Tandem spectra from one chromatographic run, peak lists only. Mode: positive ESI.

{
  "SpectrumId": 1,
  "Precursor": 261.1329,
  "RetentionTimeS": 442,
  "MZ": [98.124,134.941,136.072,163.052,170.059,188.063,217.077,218.078,221.063,236.951,259.114,261.131],
  "intensity": [0.12,0.09,0.07,0.09,0.09,0.08,0.08,0.09,0.10,0.09,0.16,1.00]
}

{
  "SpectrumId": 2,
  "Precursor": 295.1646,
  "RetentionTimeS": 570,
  "MZ": [145.100,147.118,169.061,170.969,183.048,196.907,198.977,221.034,269.902,271.937,272.958,278.136,293.150,295.166],
  "intensity": [0.08,0.08,0.16,0.09,0.08,0.10,0.08,0.09,0.09,0.08,0.08,0.09,0.08,1.00]
}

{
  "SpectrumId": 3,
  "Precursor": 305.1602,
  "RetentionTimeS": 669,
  "MZ": [84.937,122.087,129.119,164.913,172.095,237.126,246.894,247.852,263.907,280.866,281.872,305.157],
  "intensity": [0.06,0.09,0.07,0.06,0.07,0.07,0.08,0.08,0.07,0.05,0.07,1.00]
}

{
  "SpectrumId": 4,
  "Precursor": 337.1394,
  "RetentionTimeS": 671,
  "MZ": [127.107,145.025,150.017,152.029,152.974,178.007,211.033,214.982,232.766,277.110,287.766,304.112,312.800,337.136],
  "intensity": [0.02,0.02,0.02,0.03,0.02,0.02,0.12,0.02,0.02,0.02,0.02,0.02,0.02,1.00]
}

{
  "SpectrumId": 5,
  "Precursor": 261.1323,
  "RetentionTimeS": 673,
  "MZ": [76.900,130.086,175.005,193.088,200.202,204.079,207.872,219.857,219.940,227.978,240.087,248.125,261.130],
  "intensity": [0.08,0.09,0.12,0.09,0.09,0.10,0.05,0.07,0.08,0.09,0.12,0.08,1.00]
}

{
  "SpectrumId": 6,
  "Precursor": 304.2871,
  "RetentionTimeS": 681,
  "MZ": [92.984,118.093,124.851,127.882,190.926,208.878,233.265,233.882,235.169,244.887,256.260,286.276,296.368,304.283],
  "intensity": [0.07,0.07,0.06,0.06,0.06,0.06,0.06,0.05,0.05,0.05,0.09,0.05,0.06,1.00]
}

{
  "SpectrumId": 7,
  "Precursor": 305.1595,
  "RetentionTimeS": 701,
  "MZ": [139.006,158.979,161.848,189.984,193.086,197.237,208.875,227.093,232.894,247.020,257.039,265.902,303.168,305.158],
  "intensity": [0.08,0.07,0.07,0.11,0.08,0.08,0.08,0.12,0.08,0.09,0.07,0.08,0.09,1.00]
}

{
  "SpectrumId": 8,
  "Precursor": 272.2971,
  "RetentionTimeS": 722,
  "MZ": [125.945,145.021,148.888,158.187,162.073,181.119,184.883,224.918,226.952,247.925,254.042,255.955,270.310,272.294],
  "intensity": [0.06,0.06,0.08,0.05,0.08,0.05,0.05,0.06,0.06,0.05,0.07,0.06,0.17,1.00]
}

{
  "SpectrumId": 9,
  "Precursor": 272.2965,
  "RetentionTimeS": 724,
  "MZ": [52.976,132.907,145.993,158.192,158.962,159.962,211.990,242.849,254.953,259.059,265.204,269.059,270.314,272.295],
  "intensity": [0.03,0.03,0.03,0.05,0.03,0.03,0.03,0.03,0.04,0.03,0.03,0.03,0.13,1.00]
}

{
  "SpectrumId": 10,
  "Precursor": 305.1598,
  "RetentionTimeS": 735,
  "MZ": [105.086,141.128,159.022,164.040,185.902,208.884,219.984,221.969,250.951,252.245,270.118,281.920,303.307,305.157],
  "intensity": [0.08,0.08,0.07,0.07,0.08,0.07,0.08,0.10,0.07,0.07,0.08,0.09,0.09,1.00]
}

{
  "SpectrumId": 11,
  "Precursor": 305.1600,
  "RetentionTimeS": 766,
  "MZ": [144.001,163.910,164.875,176.959,214.003,218.867,221.069,250.151,251.807,264.068,276.299,281.865,297.216,305.157],
  "intensity": [0.04,0.04,0.04,0.05,0.04,0.05,0.04,0.04,0.05,0.04,0.04,0.04,0.04,1.00]
}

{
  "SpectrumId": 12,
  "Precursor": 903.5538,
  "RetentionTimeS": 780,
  "MZ": [198.051,216.056,231.741,237.228,297.057,311.258,312.258,313.263,452.276,453.276,454.281,455.305,619.333,689.102],
  "intensity": [0.04,0.04,0.04,0.04,0.04,1.00,0.37,0.04,0.88,0.17,0.12,0.04,0.04,0.04]
}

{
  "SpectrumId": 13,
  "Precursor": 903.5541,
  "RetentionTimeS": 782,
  "MZ": [109.103,124.129,220.213,233.949,234.867,280.261,311.257,312.260,313.265,435.269,452.277,453.279,454.274,903.548],
  "intensity": [0.02,0.02,0.03,0.02,0.02,0.05,1.00,0.17,0.03,0.03,0.71,0.17,0.03,0.05]
}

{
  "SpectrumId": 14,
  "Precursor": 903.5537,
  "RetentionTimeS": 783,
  "MZ": [137.130,219.214,226.952,238.225,280.267,311.211,311.256,312.260,451.665,452.277,453.277,454.277,454.332,903.558],
  "intensity": [0.07,0.07,0.08,0.07,0.12,0.11,1.00,0.33,0.09,0.89,0.25,0.11,0.07,0.11]
}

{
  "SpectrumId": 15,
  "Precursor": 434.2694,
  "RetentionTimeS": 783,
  "MZ": [135.082,195.118,196.090,255.811,270.848,281.134,303.143,325.268,344.408,346.175,369.022,370.097,398.890,407.872],
  "intensity": [0.52,0.47,0.45,0.47,0.47,1.00,0.45,0.49,0.56,0.48,0.52,0.64,0.55,0.44]
}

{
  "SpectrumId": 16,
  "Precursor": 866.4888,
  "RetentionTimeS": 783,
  "MZ": [138.137,311.256,312.261,313.260,437.187,437.435,452.276,453.165,453.270,453.912,454.171,454.296,455.166,815.453],
  "intensity": [0.04,0.35,0.06,0.05,0.07,0.04,0.20,1.00,0.07,0.05,0.26,0.08,0.12,0.05]
}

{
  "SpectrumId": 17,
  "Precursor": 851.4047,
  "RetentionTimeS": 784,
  "MZ": [90.991,157.015,157.055,226.958,343.898,393.084,436.198,437.190,438.126,438.192,439.184,440.198,713.595,778.500],
  "intensity": [0.07,0.06,0.06,0.07,0.06,0.06,0.06,1.00,0.08,0.42,0.14,0.07,0.05,0.06]
}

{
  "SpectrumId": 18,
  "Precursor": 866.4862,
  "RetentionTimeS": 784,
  "MZ": [119.854,131.176,135.124,311.258,328.206,437.085,437.184,452.276,453.165,453.287,454.174,455.176,592.715,804.464],
  "intensity": [0.08,0.08,0.08,0.28,0.09,0.08,0.10,0.24,1.00,0.11,0.30,0.17,0.08,0.08]
}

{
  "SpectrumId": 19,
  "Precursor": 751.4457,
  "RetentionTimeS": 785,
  "MZ": [250.857,264.110,280.063,292.751,314.185,335.202,336.753,337.233,337.287,338.237,437.192,586.095,673.047,749.670],
  "intensity": [0.06,0.06,0.07,0.07,0.08,0.06,0.06,1.00,0.06,0.34,0.39,0.06,0.06,0.07]
}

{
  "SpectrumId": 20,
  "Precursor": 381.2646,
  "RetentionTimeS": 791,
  "MZ": [90.974,171.065,172.061,173.123,273.972,278.862,299.881,322.992,325.860,327.976,332.762,332.837,354.839,381.262],
  "intensity": [0.05,0.11,0.05,0.06,0.05,0.06,0.05,0.05,0.05,0.05,0.05,0.06,0.05,1.00]
}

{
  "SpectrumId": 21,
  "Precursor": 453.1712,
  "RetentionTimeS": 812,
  "MZ": [173.073,204.958,279.224,311.251,325.213,325.288,333.059,380.375,410.803,419.812,432.247,451.262,451.652,453.167],
  "intensity": [0.13,0.07,0.07,0.07,0.08,0.07,0.07,0.07,0.09,0.08,0.07,0.08,0.08,1.00]
}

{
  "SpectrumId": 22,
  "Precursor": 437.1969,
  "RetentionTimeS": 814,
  "MZ": [184.910,233.243,274.156,280.196,285.314,303.117,326.273,340.261,356.911,379.103,394.027,421.373,422.367,437.193],
  "intensity": [0.07,0.06,0.07,0.06,0.06,0.07,0.09,0.06,0.06,0.06,0.07,0.12,0.12,1.00]
}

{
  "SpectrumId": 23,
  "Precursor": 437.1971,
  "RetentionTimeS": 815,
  "MZ": [137.984,173.891,184.883,217.100,248.084,321.248,325.275,381.319,415.208,416.227,421.352,434.247,435.368,437.194],
  "intensity": [0.08,0.07,0.07,0.08,0.10,0.08,0.08,0.07,0.07,0.09,0.09,0.08,0.08,1.00]
}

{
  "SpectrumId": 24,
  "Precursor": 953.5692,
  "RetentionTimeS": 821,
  "MZ": [120.968,164.008,325.272,326.278,427.218,445.232,446.230,466.296,467.292,488.275,489.277,490.277,491.298,953.563],
  "intensity": [0.12,0.43,0.22,0.06,0.06,0.60,0.17,0.12,0.07,1.00,0.32,0.07,0.06,0.27]
}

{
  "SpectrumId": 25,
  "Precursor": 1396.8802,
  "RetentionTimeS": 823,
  "MZ": [298.793,325.273,326.276,327.274,366.126,466.293,467.294,468.297,488.273,931.578,932.584,933.583,1045.395,1396.880],
  "intensity": [0.04,1.00,0.15,0.09,0.04,0.49,0.22,0.06,0.06,0.42,0.25,0.07,0.04,0.08]
}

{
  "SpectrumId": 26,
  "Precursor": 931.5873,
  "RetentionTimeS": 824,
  "MZ": [198.049,216.064,294.279,325.272,326.276,327.280,466.292,467.295,468.296,469.301,931.581],
  "intensity": [0.01,0.01,0.02,0.97,0.17,0.02,1.00,0.24,0.06,0.01,0.10]
}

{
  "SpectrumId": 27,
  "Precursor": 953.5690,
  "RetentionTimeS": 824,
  "MZ": [145.999,164.009,233.919,317.930,325.273,326.274,347.253,445.230,446.237,466.292,467.293,488.271,489.276,490.292],
  "intensity": [0.06,0.19,0.04,0.04,0.38,0.08,0.04,0.40,0.11,0.11,0.06,1.00,0.25,0.08]
}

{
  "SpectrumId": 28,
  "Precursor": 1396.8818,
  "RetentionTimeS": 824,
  "MZ": [51.031,267.311,324.352,325.270,326.274,327.281,466.290,467.294,468.327,508.232,510.251,931.569,932.581,933.592],
  "intensity": [0.08,0.07,0.08,1.00,0.31,0.14,0.43,0.24,0.13,0.07,0.10,0.31,0.16,0.11]
}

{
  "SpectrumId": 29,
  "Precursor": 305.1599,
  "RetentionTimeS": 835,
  "MZ": [100.044,191.797,193.861,209.155,221.958,228.936,239.150,241.151,261.066,271.979,299.899,303.138,303.181,305.155],
  "intensity": [0.07,0.07,0.06,0.06,0.07,0.07,0.08,0.06,0.07,0.06,0.07,0.25,0.08,1.00]
}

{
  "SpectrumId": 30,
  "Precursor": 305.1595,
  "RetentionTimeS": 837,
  "MZ": [141.834,162.912,210.232,215.956,217.022,227.889,232.081,241.160,246.126,250.095,280.864,286.978,303.133,305.156],
  "intensity": [0.06,0.07,0.07,0.08,0.06,0.06,0.06,0.06,0.07,0.07,0.06,0.07,0.10,1.00]
}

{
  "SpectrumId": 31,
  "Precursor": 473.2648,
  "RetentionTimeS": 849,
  "MZ": [145.997,195.002,239.234,290.926,297.717,313.271,314.275,366.690,382.323,385.920,415.222,433.229,434.236,443.065],
  "intensity": [0.13,0.12,0.12,0.07,0.10,0.61,0.15,0.10,0.09,0.11,0.32,1.00,0.17,0.09]
}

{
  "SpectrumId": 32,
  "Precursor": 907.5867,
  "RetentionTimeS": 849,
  "MZ": [216.068,240.247,282.275,313.274,313.318,335.370,436.287,454.290,455.293,456.087,498.222,772.166,851.989,907.575],
  "intensity": [0.08,0.07,0.19,0.45,0.08,0.09,0.10,1.00,0.26,0.07,0.08,0.07,0.07,0.15]
}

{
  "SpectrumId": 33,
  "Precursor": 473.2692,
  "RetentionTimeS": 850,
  "MZ": [145.997,176.995,194.999,290.138,313.272,313.367,314.277,415.218,420.106,420.252,433.230,434.230,451.749,473.269],
  "intensity": [0.20,0.13,0.30,0.11,0.71,0.12,0.15,0.29,0.11,0.11,1.00,0.20,0.10,0.11]
}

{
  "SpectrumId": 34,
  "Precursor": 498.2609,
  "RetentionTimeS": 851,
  "MZ": [93.919,140.080,185.992,196.982,226.973,244.259,434.194,437.198,437.243,438.204,455.208,458.785,495.343,498.255],
  "intensity": [0.08,0.12,0.08,0.09,0.08,0.09,0.08,0.26,0.08,0.23,0.21,0.08,0.08,1.00]
}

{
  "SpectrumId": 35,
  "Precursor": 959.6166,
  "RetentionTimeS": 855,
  "MZ": [138.971,198.059,216.062,265.248,308.302,339.288,340.292,341.293,462.292,463.207,480.307,481.310,482.313,959.618],
  "intensity": [0.02,0.02,0.05,0.04,0.03,1.00,0.36,0.03,0.04,0.02,0.88,0.18,0.08,0.05]
}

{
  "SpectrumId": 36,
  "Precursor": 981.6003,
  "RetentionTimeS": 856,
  "MZ": [164.008,339.286,340.289,459.244,460.249,461.257,480.309,502.290,502.407,502.916,503.296,504.300,524.281,981.594],
  "intensity": [0.18,0.15,0.12,0.42,0.11,0.06,0.09,1.00,0.06,0.08,0.41,0.08,0.06,0.35]
}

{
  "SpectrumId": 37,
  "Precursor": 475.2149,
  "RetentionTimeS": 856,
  "MZ": [91.046,95.086,121.100,225.133,233.143,308.286,313.286,318.078,321.335,339.288,419.258,433.235,461.396,461.424],
  "intensity": [0.07,0.10,0.18,0.08,0.07,0.07,0.08,0.09,0.08,1.00,0.08,0.17,0.08,0.08]
}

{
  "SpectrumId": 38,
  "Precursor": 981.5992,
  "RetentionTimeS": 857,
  "MZ": [135.117,164.007,208.943,277.852,339.288,340.290,459.245,460.253,461.266,480.312,502.287,503.291,504.289,981.586],
  "intensity": [0.05,0.16,0.06,0.06,0.22,0.05,0.39,0.16,0.08,0.09,1.00,0.39,0.07,0.10]
}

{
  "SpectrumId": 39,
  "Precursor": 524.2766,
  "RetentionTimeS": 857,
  "MZ": [124.942,148.031,165.081,167.984,185.990,196.131,203.997,296.265,297.170,463.222,481.229,482.228,487.260,524.272],
  "intensity": [0.11,0.07,0.08,0.13,0.11,0.08,0.07,0.07,0.07,0.14,0.13,0.07,0.07,1.00]
}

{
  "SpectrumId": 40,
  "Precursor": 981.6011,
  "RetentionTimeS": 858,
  "MZ": [164.006,270.059,339.293,447.230,457.207,458.193,459.250,460.252,480.308,502.287,503.294,504.297,552.243,981.600],
  "intensity": [0.28,0.07,0.15,0.08,0.08,0.08,0.41,0.18,0.09,1.00,0.38,0.09,0.08,0.13]
}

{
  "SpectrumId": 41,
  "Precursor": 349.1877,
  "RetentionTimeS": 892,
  "MZ": [108.084,129.925,253.829,271.949,279.910,281.912,293.931,309.031,336.041,340.280,340.735,347.191,347.313,349.183],
  "intensity": [0.06,0.07,0.08,0.06,0.07,0.07,0.06,0.07,0.08,0.08,0.08,0.06,0.07,1.00]
}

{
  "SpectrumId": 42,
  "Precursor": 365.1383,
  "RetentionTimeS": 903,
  "MZ": [123.121,158.968,222.970,227.960,281.922,297.003,303.885,310.664,327.206,342.968,345.213,362.244,363.263,365.135],
  "intensity": [0.09,0.11,0.08,0.11,0.08,0.10,0.08,0.08,0.10,0.09,0.14,0.08,0.09,1.00]
}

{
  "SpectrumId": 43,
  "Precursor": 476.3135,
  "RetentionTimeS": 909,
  "MZ": [213.954,225.143,282.818,295.188,320.307,321.324,322.312,381.696,411.966,421.358,422.226,457.316,459.438,461.429],
  "intensity": [0.24,0.41,0.24,0.26,0.24,0.38,0.27,0.27,0.27,0.41,0.38,0.23,0.27,1.00]
}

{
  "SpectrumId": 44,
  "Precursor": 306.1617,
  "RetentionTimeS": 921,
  "MZ": [62.952,81.959,128.058,141.860,149.022,190.870,207.147,208.887,219.990,231.981,238.908,242.759,284.122,306.159],
  "intensity": [0.25,0.19,0.20,0.19,0.53,0.20,0.18,0.17,0.17,0.23,0.18,0.20,0.24,1.00]
}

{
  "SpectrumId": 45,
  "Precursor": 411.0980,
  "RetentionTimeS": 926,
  "MZ": [107.058,135.041,162.050,272.938,295.208,300.119,340.129,341.750,373.417,388.355,392.173,396.370,409.190,411.092],
  "intensity": [0.11,0.08,0.13,0.09,0.10,0.10,0.08,0.09,0.09,0.08,0.09,0.13,0.09,1.00]
}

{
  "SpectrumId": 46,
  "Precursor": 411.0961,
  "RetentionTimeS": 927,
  "MZ": [146.082,225.892,266.132,269.085,278.056,291.034,348.305,351.204,369.371,371.179,389.168,395.392,403.867,411.092],
  "intensity": [0.05,0.05,0.05,0.04,0.05,0.05,0.05,0.05,0.05,0.05,0.05,0.05,0.04,1.00]
}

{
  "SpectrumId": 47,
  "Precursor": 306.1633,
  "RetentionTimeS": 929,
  "MZ": [96.104,149.022,150.024,167.039,182.905,224.960,236.976,242.086,290.892,306.164],
  "intensity": [0.24,0.84,0.22,0.19,0.27,0.30,0.25,0.26,0.20,1.00]
}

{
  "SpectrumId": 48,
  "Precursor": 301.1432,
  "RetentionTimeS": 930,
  "MZ": [124.842,136.051,149.022,190.055,215.044,245.074,265.023,265.985,267.006,273.889,281.049,282.049,299.059,301.140],
  "intensity": [0.03,0.02,0.03,0.03,0.02,0.04,0.04,0.03,0.03,0.03,0.03,0.06,0.11,1.00]
}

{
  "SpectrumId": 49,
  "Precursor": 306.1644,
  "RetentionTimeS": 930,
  "MZ": [48.904,86.120,149.024,150.154,151.026,205.084,249.184,251.207,290.878,304.291,306.163],
  "intensity": [0.19,0.17,0.52,0.21,0.21,0.19,0.17,0.19,0.18,0.15,1.00]
}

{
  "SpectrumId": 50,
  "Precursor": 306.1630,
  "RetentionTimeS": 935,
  "MZ": [112.144,120.048,134.175,149.021,198.934,213.936,219.073,219.990,238.818,238.910,239.169,262.153,270.854,281.070],
  "intensity": [0.29,0.36,0.42,1.00,0.28,0.27,0.33,0.30,0.28,0.36,0.30,0.26,0.26,0.27]
}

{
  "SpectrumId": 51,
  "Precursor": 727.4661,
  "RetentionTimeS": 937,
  "MZ": [132.990,156.086,184.072,246.888,407.796,536.963,541.798,609.924,641.356,680.836,712.405,725.443,725.544,727.461],
  "intensity": [0.08,0.05,0.05,0.06,0.05,0.06,0.05,0.09,0.05,0.05,0.05,0.06,0.07,1.00]
}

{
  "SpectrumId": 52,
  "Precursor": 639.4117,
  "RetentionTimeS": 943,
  "MZ": [59.036,154.957,181.953,240.174,379.205,504.968,524.401,562.219,568.949,570.289,581.187,591.133,630.404,639.405],
  "intensity": [0.06,0.06,0.06,0.06,0.06,0.06,0.06,0.06,0.06,0.06,0.06,0.08,0.07,1.00]
}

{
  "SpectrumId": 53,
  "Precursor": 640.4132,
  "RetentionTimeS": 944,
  "MZ": [152.991,307.878,336.246,375.204,495.172,516.817,544.396,557.594,571.525,608.593,636.455,637.352,638.506,640.413],
  "intensity": [0.08,0.08,0.09,0.09,0.11,0.09,0.11,0.08,0.10,0.10,0.10,0.10,0.09,1.00]
}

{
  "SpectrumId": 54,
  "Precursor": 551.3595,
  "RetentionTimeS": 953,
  "MZ": [78.896,139.079,216.093,239.154,320.162,338.666,371.140,415.237,465.244,481.261,481.502,495.433,498.952,551.357],
  "intensity": [0.02,0.03,0.02,0.02,0.03,0.02,0.02,0.02,0.03,0.03,0.03,0.02,0.02,1.00]
}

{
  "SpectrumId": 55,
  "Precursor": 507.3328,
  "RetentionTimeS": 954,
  "MZ": [97.068,171.066,259.114,287.142,296.256,299.264,339.190,342.895,353.311,381.193,381.300,382.191,422.221,507.330],
  "intensity": [0.03,0.05,0.04,0.03,0.03,0.03,0.03,0.03,0.03,0.04,0.03,0.04,0.04,1.00]
}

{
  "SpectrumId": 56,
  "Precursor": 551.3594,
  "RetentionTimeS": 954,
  "MZ": [170.093,177.095,199.100,300.878,341.209,348.977,351.290,353.820,380.287,465.246,485.888,528.986,549.387,551.353],
  "intensity": [0.07,0.05,0.06,0.06,0.07,0.06,0.05,0.05,0.08,0.05,0.06,0.06,0.06,1.00]
}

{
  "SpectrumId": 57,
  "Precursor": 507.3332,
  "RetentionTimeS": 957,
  "MZ": [131.856,149.905,155.073,199.086,212.147,244.122,276.792,311.046,368.323,421.222,437.232,459.212,504.292,507.328],
  "intensity": [0.06,0.06,0.06,0.05,0.05,0.05,0.05,0.07,0.05,0.06,0.06,0.07,0.05,1.00]
}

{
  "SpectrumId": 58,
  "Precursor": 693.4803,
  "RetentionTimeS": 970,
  "MZ": [165.013,303.147,306.169,311.282,351.163,384.388,423.822,459.797,511.856,549.519,552.482,629.474,691.503,693.475],
  "intensity": [0.06,0.07,0.06,0.06,0.06,0.06,0.06,0.06,0.07,0.12,0.05,0.05,0.07,1.00]
}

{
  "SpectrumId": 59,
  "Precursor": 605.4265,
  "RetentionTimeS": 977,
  "MZ": [132.990,154.930,173.079,185.152,188.104,329.214,362.927,411.697,456.832,471.856,482.001,570.337,603.425,605.423],
  "intensity": [0.06,0.05,0.13,0.05,0.05,0.05,0.05,0.04,0.04,0.04,0.05,0.06,0.07,1.00]
}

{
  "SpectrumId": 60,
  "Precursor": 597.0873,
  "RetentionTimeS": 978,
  "MZ": [226.949,239.157,301.133,309.198,353.218,391.256,391.905,461.921,533.661,533.799,577.326,593.496,595.386,597.081],
  "intensity": [0.06,0.06,0.06,0.09,0.06,0.06,0.06,0.06,0.07,0.06,0.06,0.07,0.16,1.00]
}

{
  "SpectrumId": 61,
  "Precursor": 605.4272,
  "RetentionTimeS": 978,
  "MZ": [143.086,173.074,198.971,279.122,309.193,348.884,437.873,443.291,491.860,525.390,577.068,600.548,603.397,605.424],
  "intensity": [0.05,0.11,0.05,0.06,0.06,0.06,0.05,0.05,0.05,0.05,0.07,0.05,0.05,1.00]
}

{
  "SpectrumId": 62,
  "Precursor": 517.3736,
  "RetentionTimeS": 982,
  "MZ": [127.036,174.022,176.994,184.891,195.005,226.955,233.186,264.935,324.066,326.281,453.278,455.327,483.320,517.370],
  "intensity": [0.07,0.07,0.07,0.08,0.10,0.12,0.08,0.09,0.09,0.07,0.07,0.08,0.08,1.00]
}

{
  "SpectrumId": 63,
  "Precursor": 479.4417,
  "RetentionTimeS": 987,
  "MZ": [73.063,103.060,125.103,225.138,321.327,339.294,414.325,420.180,421.362,448.005,461.428,462.439,477.321,479.437],
  "intensity": [0.05,0.06,0.07,0.05,0.05,0.08,0.05,0.05,0.06,0.06,0.27,0.17,0.09,1.00]
}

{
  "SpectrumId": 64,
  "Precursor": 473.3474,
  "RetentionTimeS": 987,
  "MZ": [162.941,172.088,200.958,204.779,213.939,284.035,304.903,305.118,320.871,323.271,378.023,470.356,471.267,473.345],
  "intensity": [0.04,0.07,0.05,0.06,0.06,0.06,0.04,0.06,0.04,0.05,0.04,0.06,0.04,1.00]
}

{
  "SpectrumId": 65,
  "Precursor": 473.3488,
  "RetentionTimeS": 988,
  "MZ": [184.178,185.116,195.118,216.752,263.086,270.990,291.880,300.198,334.263,370.791,433.245,468.847,471.250,473.345],
  "intensity": [0.04,0.05,0.04,0.04,0.05,0.05,0.05,0.05,0.04,0.04,0.04,0.05,0.04,1.00]
}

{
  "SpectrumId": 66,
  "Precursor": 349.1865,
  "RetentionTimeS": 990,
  "MZ": [181.956,212.939,221.146,309.205,309.340,310.203,331.145,347.258,349.182],
  "intensity": [0.08,0.06,0.06,0.18,0.12,0.05,0.08,0.11,1.00]
}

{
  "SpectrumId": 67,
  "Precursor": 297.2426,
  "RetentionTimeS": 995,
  "MZ": [115.050,121.101,151.035,158.964,182.886,184.897,202.068,249.258,277.140,281.047,295.013,295.198,295.263,297.239],
  "intensity": [0.05,0.07,0.06,0.13,0.05,0.07,0.06,0.05,0.12,0.05,0.06,0.05,0.06,1.00]
}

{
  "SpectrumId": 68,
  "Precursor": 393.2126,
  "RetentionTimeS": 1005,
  "MZ": [87.033,110.109,176.119,210.224,226.959,291.224,295.222,323.250,334.165,366.938,375.285,391.183,391.310,393.209],
  "intensity": [0.08,0.08,0.09,0.08,0.10,0.09,0.08,0.08,0.10,0.11,0.09,0.22,0.10,1.00]
}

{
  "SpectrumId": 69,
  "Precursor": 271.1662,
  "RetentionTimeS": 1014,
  "MZ": [48.020,87.009,116.077,119.841,165.089,171.058,177.100,187.098,189.995,210.212,227.204,228.201,267.299,271.164],
  "intensity": [0.07,0.06,0.06,0.06,0.07,0.05,0.05,0.07,0.06,0.06,0.12,0.13,0.07,1.00]
}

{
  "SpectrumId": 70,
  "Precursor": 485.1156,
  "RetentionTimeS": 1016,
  "MZ": [144.073,269.186,283.179,317.198,320.051,333.263,377.848,415.245,418.382,419.094,437.967,458.214,482.787,485.112],
  "intensity": [0.09,0.08,0.09,0.10,0.08,0.09,0.08,0.07,0.08,0.08,0.10,0.08,0.08,1.00]
}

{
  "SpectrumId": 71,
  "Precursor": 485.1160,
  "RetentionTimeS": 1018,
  "MZ": [109.101,153.053,166.091,192.155,311.117,326.288,348.981,357.137,360.182,468.812,482.292,482.428,483.272,485.113],
  "intensity": [0.05,0.05,0.05,0.05,0.05,0.05,0.05,0.06,0.05,0.05,0.06,0.08,0.09,1.00]
}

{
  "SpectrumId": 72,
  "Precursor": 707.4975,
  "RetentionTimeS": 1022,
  "MZ": [158.974,177.115,209.151,336.932,352.906,355.277,462.425,537.022,610.739,639.526,639.812,644.892,678.392,707.491],
  "intensity": [0.04,0.04,0.04,0.04,0.05,0.04,0.04,0.04,0.04,0.04,0.04,0.04,0.04,1.00]
}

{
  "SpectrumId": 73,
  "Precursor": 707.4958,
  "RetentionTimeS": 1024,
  "MZ": [158.961,263.166,338.285,341.198,341.242,371.224,389.230,420.710,430.899,435.236,611.906,629.015,639.478,707.491],
  "intensity": [0.08,0.04,0.04,0.04,0.04,0.04,0.04,0.04,0.04,0.04,0.04,0.04,0.04,1.00]
}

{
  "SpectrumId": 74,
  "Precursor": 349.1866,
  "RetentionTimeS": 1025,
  "MZ": [65.985,109.105,176.214,264.175,274.885,301.216,329.199,335.297,338.908,347.253,349.183],
  "intensity": [0.05,0.05,0.05,0.06,0.08,0.05,0.05,0.10,0.05,0.04,1.00]
}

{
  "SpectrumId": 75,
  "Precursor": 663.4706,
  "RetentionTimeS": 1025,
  "MZ": [128.950,158.801,195.096,375.312,430.920,431.483,472.876,570.085,580.995,613.691,659.435,660.417,661.473,663.465],
  "intensity": [0.06,0.07,0.06,0.08,0.06,0.07,0.06,0.06,0.07,0.07,0.08,0.07,0.08,1.00]
}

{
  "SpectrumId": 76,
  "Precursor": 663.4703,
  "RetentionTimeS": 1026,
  "MZ": [244.088,311.296,374.289,405.910,419.943,442.969,446.823,448.427,455.281,457.845,506.463,614.273,621.992,663.466],
  "intensity": [0.03,0.03,0.03,0.04,0.03,0.04,0.03,0.03,0.03,0.03,0.03,0.03,0.03,1.00]
}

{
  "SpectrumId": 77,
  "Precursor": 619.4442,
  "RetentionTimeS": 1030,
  "MZ": [173.071,279.125,309.350,372.156,409.949,444.066,460.724,488.106,547.744,558.369,615.486,616.939,617.585,619.437],
  "intensity": [0.03,0.03,0.02,0.03,0.02,0.03,0.03,0.03,0.03,0.03,0.03,0.03,0.04,1.00]
}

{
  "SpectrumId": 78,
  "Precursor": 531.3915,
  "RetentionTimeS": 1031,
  "MZ": [192.947,230.985,274.189,299.199,388.155,409.232,460.386,464.298,485.353,486.695,486.752,512.432,529.353,531.385],
  "intensity": [0.09,0.07,0.09,0.08,0.07,0.07,0.07,0.08,0.08,0.07,0.11,0.08,0.07,1.00]
}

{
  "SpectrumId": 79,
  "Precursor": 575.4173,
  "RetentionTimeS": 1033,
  "MZ": [173.082,235.096,252.876,283.717,291.113,309.858,318.843,361.980,412.824,414.257,488.899,561.507,572.411,575.414],
  "intensity": [0.01,0.02,0.01,0.01,0.01,0.02,0.01,0.01,0.01,0.01,0.01,0.01,0.02,1.00]
}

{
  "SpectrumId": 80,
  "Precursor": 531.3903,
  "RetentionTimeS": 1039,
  "MZ": [221.137,227.069,309.371,342.291,394.233,413.475,435.033,448.101,461.275,497.415,498.908,501.271,529.339,531.386],
  "intensity": [0.02,0.02,0.02,0.02,0.02,0.02,0.01,0.02,0.02,0.01,0.02,0.02,0.02,1.00]
}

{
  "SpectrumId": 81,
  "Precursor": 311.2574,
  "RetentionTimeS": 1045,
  "MZ": [143.150,147.041,157.157,204.167,207.030,209.990,219.899,254.216,281.047,293.078,297.336,309.126,309.206,311.255],
  "intensity": [0.04,0.05,0.04,0.06,0.05,0.05,0.04,0.06,0.05,0.04,0.05,0.08,0.12,1.00]
}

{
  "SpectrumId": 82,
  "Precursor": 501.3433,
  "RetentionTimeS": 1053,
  "MZ": [129.989,173.087,226.951,228.947,315.149,331.308,350.239,373.221,430.921,447.340,453.320,467.296,468.295,501.340],
  "intensity": [0.09,0.12,0.28,0.09,0.09,0.10,0.10,0.13,0.10,0.10,0.08,0.10,0.11,1.00]
}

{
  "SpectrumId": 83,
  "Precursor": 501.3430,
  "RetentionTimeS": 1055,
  "MZ": [156.895,158.961,206.926,226.951,228.117,243.041,294.941,300.964,302.907,329.188,362.911,363.032,499.370,501.339],
  "intensity": [0.08,0.11,0.07,0.20,0.09,0.08,0.07,0.07,0.10,0.07,0.11,0.07,0.09,1.00]
}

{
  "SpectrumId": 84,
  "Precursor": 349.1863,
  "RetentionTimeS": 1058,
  "MZ": [158.961,185.116,203.258,217.784,304.138,344.344,349.183],
  "intensity": [0.05,0.07,0.05,0.07,0.05,0.05,1.00]
}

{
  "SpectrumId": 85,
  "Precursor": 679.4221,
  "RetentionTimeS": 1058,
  "MZ": [181.955,219.176,226.951,243.926,249.003,299.198,333.375,366.175,407.257,464.211,471.439,594.047,658.309,679.416],
  "intensity": [0.06,0.07,0.09,0.06,0.07,0.08,0.06,0.06,0.07,0.06,0.06,0.08,0.06,1.00]
}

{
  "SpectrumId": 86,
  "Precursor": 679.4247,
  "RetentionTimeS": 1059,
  "MZ": [123.122,151.148,158.959,269.957,341.786,404.907,406.948,455.034,651.754,673.590,676.129,676.398,676.786,677.455],
  "intensity": [0.72,0.67,0.61,0.72,0.61,0.66,1.00,0.57,0.58,0.61,0.55,0.55,0.63,0.62]
}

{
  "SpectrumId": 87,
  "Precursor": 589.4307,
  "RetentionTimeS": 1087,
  "MZ": [56.008,140.113,173.072,338.139,439.148,454.967,457.488,477.132,490.801,520.003,587.336,587.442,587.550,589.425],
  "intensity": [0.06,0.07,0.07,0.07,0.06,0.06,0.06,0.08,0.06,0.06,0.06,0.12,0.06,1.00]
}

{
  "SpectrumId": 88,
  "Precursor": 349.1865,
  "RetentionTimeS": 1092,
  "MZ": [106.041,140.873,196.980,230.036,258.787,265.311,283.167,297.714,305.251,309.921,330.953,338.271,347.221,349.182],
  "intensity": [0.03,0.04,0.04,0.03,0.03,0.04,0.03,0.03,0.04,0.04,0.03,0.03,0.03,1.00]
}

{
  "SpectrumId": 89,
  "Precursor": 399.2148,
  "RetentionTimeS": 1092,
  "MZ": [129.991,156.136,199.021,200.997,211.084,275.156,298.201,301.154,329.228,331.225,381.310,397.215,397.330,399.212],
  "intensity": [0.08,0.05,0.04,0.05,0.05,0.05,0.04,0.04,0.05,0.05,0.05,0.05,0.05,1.00]
}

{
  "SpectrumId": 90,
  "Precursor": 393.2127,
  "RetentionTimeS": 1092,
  "MZ": [124.916,142.016,158.954,184.105,218.932,255.904,296.249,297.267,321.320,326.874,387.023,390.260,391.208,393.209],
  "intensity": [0.07,0.06,0.09,0.06,0.07,0.06,0.07,0.08,0.06,0.08,0.07,0.06,0.13,1.00]
}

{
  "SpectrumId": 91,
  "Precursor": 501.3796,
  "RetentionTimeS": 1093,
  "MZ": [115.914,119.965,158.965,226.953,227.954,238.102,294.935,341.227,369.753,430.895,437.239,442.340,499.385,501.373],
  "intensity": [0.04,0.04,0.09,0.17,0.04,0.04,0.04,0.04,0.04,0.04,0.06,0.05,0.09,1.00]
}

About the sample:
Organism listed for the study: Microbial and fungal isolates from lichen
Instrument: maXis
Run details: material: agar culture extract
Project: Lichen isolates
Accession: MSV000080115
